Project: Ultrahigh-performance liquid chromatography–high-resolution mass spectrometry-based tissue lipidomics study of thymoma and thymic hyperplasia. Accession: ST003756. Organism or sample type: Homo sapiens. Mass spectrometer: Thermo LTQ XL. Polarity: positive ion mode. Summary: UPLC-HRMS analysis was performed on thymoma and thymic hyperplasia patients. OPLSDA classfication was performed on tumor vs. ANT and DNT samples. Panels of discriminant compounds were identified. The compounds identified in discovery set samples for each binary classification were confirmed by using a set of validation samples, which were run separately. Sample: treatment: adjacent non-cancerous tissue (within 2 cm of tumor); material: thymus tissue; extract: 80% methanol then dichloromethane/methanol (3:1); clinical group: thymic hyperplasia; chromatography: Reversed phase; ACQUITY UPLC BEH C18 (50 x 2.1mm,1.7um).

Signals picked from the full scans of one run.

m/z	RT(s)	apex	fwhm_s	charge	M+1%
169.986	31	1.3e5	5	-	-
104.107	32	4.7e7	5	1	0
166.086	32	1.4e6	6	1	3
137.046	32	1.2e6	3	-	-
275.213	32	1.1e6	7	1	10
365.157	32	5.3e5	5	1	7
235.181	32	5.2e5	7	1	7
156.042	32	4.7e5	4	-	-
106.950	32	3.9e5	4	-	-
150.058	32	3.9e5	8	-	-
321.131	32	3.6e5	4	1	5
174.938	32	2.5e5	5	-	-
277.105	32	2.4e5	4	-	-
453.208	32	1.4e5	5	1	14
132.102	33	4.6e6	4	1	5
105.110	33	2.4e6	8	1	2
137.046	33	1.2e6	6	-	-
218.212	33	4.6e5	6	1	6
748.484	33	3.8e5	8	1	45
490.280	34	7.3e5	5	1	13
106.950	34	4.3e5	4	-	-
122.924	34	3.6e5	6	-	-
120.065	34	2.6e5	10	-	-
112.895	34	2.5e5	6	-	-
409.162	34	1.6e5	7	1	15
123.055	34	1.3e5	8	-	-
425.137	34	5.4e6	6	1	20
479.360	34	2.7e6	5	1	15
116.070	34	1.7e6	9	-	-
811.308	34	2.0e5	4	1	44
518.312	35	3.1e6	7	1	19
839.343	35	1.7e6	5	1	31
246.243	35	6.6e5	6	1	4
106.049	35	1.6e5	8	-	-
453.168	36	1.1e7	9	1	25
404.208	36	2.9e6	8	1	16
414.216	36	1.5e6	6	1	3
437.193	36	6.0e5	6	1	14
356.256	36	3.8e5	5	1	13
296.256	36	2.5e5	5	1	12
387.180	36	2.5e5	6	1	14
340.282	36	2.1e5	6	1	20
398.241	36	1.4e5	7	1	18
393.287	37	3.6e6	8	1	19
867.375	37	2.6e6	6	1	31
147.113	37	4.4e5	6	-	-
274.281	37	3.8e5	9	1	18
274.267	37	3.3e5	6	1	18
710.458	37	1.6e5	6	1	39
789.465	37	1.4e5	5	1	41
432.239	38	9.9e6	8	1	25
318.301	38	9.8e6	8	1	18
415.213	38	1.8e6	8	1	23
362.327	38	1.3e6	7	1	11
148.060	38	9.7e5	6	1	1
421.317	38	1.5e5	8	1	20
274.275	39	5.0e7	9	1	18
649.526	39	3.5e5	6	1	26
230.248	40	9.7e5	8	1	7
688.478	40	4.9e5	6	1	29
175.119	40	3.7e5	15	1	3
460.269	41	6.9e5	9	1	14
288.290	41	2.0e5	7	1	13
104.107	42	4.1e6	4	-	-
112.087	42	3.9e5	5	-	-
346.332	43	1.5e6	6	1	15
272.260	43	5.4e5	7	1	7
290.284	43	3.1e5	6	1	12
280.248	43	1.9e5	6	1	10
390.357	43	1.4e5	5	1	14
302.306	44	4.7e6	6	1	19
616.175	44	1.2e5	7	1	28
280.264	45	2.1e5	9	1	11
336.230	45	1.8e5	7	-	-
296.259	46	7.7e5	6	1	13
488.358	46	6.5e5	5	1	13
465.261	46	3.5e5	4	1	12
532.384	46	2.6e5	5	1	15
279.159	46	2.5e5	7	1	11
334.214	46	2.5e5	5	1	10
509.286	46	1.9e5	4	1	19
368.426	47	1.2e6	5	1	20
444.332	47	1.1e6	5	1	14
421.235	47	2.9e5	5	1	11
316.321	47	1.4e5	5	1	13
377.209	47	1.2e5	5	1	11
400.306	48	1.3e6	5	1	15
356.280	48	8.2e5	6	1	14
544.340	49	4.4e5	5	1	15
422.303	49	4.0e5	11	1	12
520.340	49	1.3e6	6	1	20
104.107	49	7.4e5	10	-	-
298.275	49	4.8e5	8	1	11
502.292	49	1.9e5	5	1	21
330.337	50	2.9e6	6	1	21
374.363	50	9.3e5	5	1	17
300.290	50	8.5e5	7	1	18
112.087	50	5.8e5	10	-	-
102.127	50	4.5e5	10	-	-
298.347	50	2.7e5	5	1	12
400.379	51	4.9e5	5	1	12
548.300	51	1.8e5	5	1	21
356.353	52	1.7e6	6	1	23
400.343	52	4.4e5	5	1	14
502.316	52	1.7e5	5	1	18
242.285	54	6.5e5	7	1	16
429.405	54	4.1e5	8	1	12
426.358	54	2.2e5	5	1	9
496.340	55	3.8e6	6	1	27
352.321	55	5.4e5	7	1	18
260.238	55	4.3e5	6	1	11
121.122	55	2.0e5	19	-	-
278.248	55	1.5e5	6	1	11
468.389	55	1.4e5	6	1	16
384.348	56	2.3e6	38	1	23
522.356	56	1.3e6	6	1	22
424.363	56	1.7e5	6	1	11
380.337	56	1.7e5	5	1	6
454.293	58	2.0e5	6	1	9
463.378	58	1.9e5	6	1	16
480.308	58	1.6e5	6	1	14
326.378	59	8.5e5	7	1	22
402.394	59	1.9e5	6	1	13
312.363	59	1.7e5	6	1	11
280.264	61	3.2e6	7	1	19
559.520	61	1.8e6	7	1	38
358.368	61	1.4e6	7	1	20
297.290	61	5.1e5	7	1	14
302.246	61	1.5e5	6	1	8
438.298	61	3.5e5	7	1	12
428.374	63	3.2e5	7	1	13
354.337	63	2.8e5	7	1	11
102.127	64	3.7e5	10	-	-
270.316	66	4.3e5	8	1	16
535.520	66	1.7e5	4	1	24
511.519	66	1.3e5	3	1	18
256.264	67	6.1e5	7	1	13
561.536	67	4.8e5	5	1	27
565.404	67	1.8e5	6	1	27
537.536	68	9.6e5	5	1	32
583.415	68	3.7e5	8	1	51
524.372	69	2.1e6	8	1	27
148.060	70	2.0e5	15	1	2
619.613	70	1.4e5	10	1	33
189.102	71	2.4e5	15	1	6
563.552	72	1.0e7	10	1	41
282.280	72	7.8e6	11	1	20
299.306	72	1.1e6	11	1	18
482.325	73	1.9e6	9	1	21
304.262	73	6.8e5	9	1	15
585.533	73	1.8e5	7	1	26
344.262	74	1.8e6	7	1	19
406.330	75	5.5e5	17	1	14
558.438	81	8.9e5	8	1	34
132.102	81	1.9e5	4	-	-
466.330	83	5.6e5	8	1	18
102.127	83	3.3e5	4	-	-
132.102	84	1.9e5	5	-	-
118.086	84	1.4e5	35	-	-
298.311	86	3.3e5	7	1	14
132.102	86	1.6e5	6	-	-
102.127	87	4.4e5	6	-	-
102.127	89	4.6e5	4	-	-
429.405	90	2.1e5	12	1	14
102.127	91	4.5e5	10	-	-
565.567	95	2.1e5	7	1	26
567.583	96	5.6e5	7	1	32
284.295	97	7.6e5	10	1	19
406.330	97	2.8e5	11	1	12
593.599	98	1.2e6	7	1	41
310.311	99	1.4e6	14	1	20
619.615	99	1.3e6	13	1	43
591.583	99	2.5e5	14	1	24
327.337	100	2.1e5	14	1	16
391.285	102	2.9e5	21	1	15
372.294	108	3.8e5	8	1	18
102.127	108	3.8e5	5	-	-
132.102	109	1.4e5	10	-	-
312.326	109	1.3e5	8	1	12
167.013	111	1.4e5	33	-	-
102.127	112	4.2e5	4	-	-
132.102	118	1.5e5	8	-	-
102.127	119	4.8e5	4	-	-
102.127	123	5.2e5	11	-	-
102.127	128	5.3e5	4	-	-
118.086	129	1.2e5	17	1	4
167.013	131	1.5e5	4	-	-
102.127	132	4.8e5	5	-	-
118.086	133	1.2e5	15	1	4
132.102	135	1.2e5	4	-	-
102.127	136	5.2e5	4	-	-
326.342	138	3.1e5	8	1	18
102.127	140	5.7e5	6	-	-
132.102	141	1.3e5	6	-	-
102.127	143	5.5e5	4	-	-
102.127	145	5.6e5	4	-	-
102.127	148	5.2e5	4	-	-
118.086	148	1.2e5	9	-	-
102.127	151	5.2e5	16	-	-
430.409	151	1.4e5	28	1	6
